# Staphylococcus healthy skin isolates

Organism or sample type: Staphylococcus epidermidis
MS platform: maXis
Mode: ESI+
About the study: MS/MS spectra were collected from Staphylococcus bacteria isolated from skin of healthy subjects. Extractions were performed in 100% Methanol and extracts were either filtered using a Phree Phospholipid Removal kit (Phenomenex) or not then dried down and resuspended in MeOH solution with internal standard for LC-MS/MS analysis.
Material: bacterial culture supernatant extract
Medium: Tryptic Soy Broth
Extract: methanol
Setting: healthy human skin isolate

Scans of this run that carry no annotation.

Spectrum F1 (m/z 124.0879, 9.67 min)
M/Z & rel_int \\
124.088 & 100.0 \\
123.095 & 11.1 \\
124.050 & 4.4 \\
123.564 & 2.5 \\

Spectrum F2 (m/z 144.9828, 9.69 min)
M/Z & rel_int \\
144.981 & 100.0 \\
121.967 & 81.0 \\
123.963 & 4.6 \\

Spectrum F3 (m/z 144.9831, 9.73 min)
M/Z & rel_int \\
121.968 & 100.0 \\
144.981 & 62.8 \\
121.947 & 33.1 \\
123.964 & 15.4 \\
131.932 & 10.2 \\

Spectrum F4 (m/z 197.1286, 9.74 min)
M/Z & rel_int \\
197.127 & 100.0 \\
169.146 & 11.9 \\

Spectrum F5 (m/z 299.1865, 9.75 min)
M/Z & rel_int \\
96.510 & 100.0 \\

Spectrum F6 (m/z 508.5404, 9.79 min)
M/Z & rel_int \\
508.545 & 100.0 \\
284.297 & 8.4 \\
299.259 & 6.0 \\
183.211 & 5.8 \\
233.219 & 5.2 \\
254.253 & 4.7 \\
253.230 & 4.4 \\
331.330 & 4.4 \\
226.197 & 4.0 \\
424.332 & 3.4 \\
91.996 & 3.3 \\
447.399 & 3.2 \\
506.343 & 3.1 \\
256.254 & 2.4 \\
506.282 & 2.3 \\
506.541 & 1.6 \\

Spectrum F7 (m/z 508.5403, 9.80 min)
M/Z & rel_int \\
508.545 & 100.0 \\
282.280 & 6.1 \\
215.182 & 5.2 \\
284.297 & 4.9 \\
240.271 & 3.7 \\
474.333 & 3.6 \\
256.261 & 3.1 \\
266.201 & 3.1 \\
253.270 & 2.8 \\
506.273 & 2.2 \\
310.299 & 2.1 \\
252.189 & 2.0 \\
183.210 & 1.8 \\
355.747 & 1.5 \\
257.261 & 1.2 \\

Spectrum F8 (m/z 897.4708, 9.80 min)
M/Z & rel_int \\
619.289 & 100.0 \\
563.225 & 97.8 \\
729.289 & 73.6 \\
675.343 & 47.2 \\
676.347 & 46.2 \\
620.305 & 41.9 \\
730.302 & 36.8 \\
163.114 & 34.9 \\
564.232 & 34.4 \\
205.100 & 23.5 \\
676.308 & 18.4 \\
415.183 & 17.4 \\
164.114 & 15.7 \\
619.196 & 15.7 \\
731.283 & 15.3 \\
785.312 & 15.0 \\
201.092 & 13.8 \\
677.353 & 13.3 \\

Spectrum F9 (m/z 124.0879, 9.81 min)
M/Z & rel_int \\
124.088 & 100.0 \\
123.089 & 11.8 \\
123.964 & 10.1 \\

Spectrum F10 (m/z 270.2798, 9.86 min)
M/Z & rel_int \\
270.282 & 100.0 \\
191.019 & 9.3 \\
246.960 & 7.3 \\
125.103 & 2.6 \\

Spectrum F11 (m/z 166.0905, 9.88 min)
M/Z & rel_int \\
91.052 & 100.0 \\
124.062 & 88.4 \\
120.076 & 68.1 \\
139.072 & 46.4 \\

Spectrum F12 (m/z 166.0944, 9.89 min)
M/Z & rel_int \\
124.085 & 100.0 \\
120.083 & 81.4 \\

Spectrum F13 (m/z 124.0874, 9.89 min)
M/Z & rel_int \\
124.087 & 100.0 \\
83.940 & 2.9 \\

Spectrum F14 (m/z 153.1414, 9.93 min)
M/Z & rel_int \\
153.140 & 100.0 \\
91.105 & 6.7 \\
96.034 & 6.7 \\

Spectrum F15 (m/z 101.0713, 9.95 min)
M/Z & rel_int \\
101.073 & 100.0 \\
100.116 & 18.4 \\
101.011 & 4.9 \\
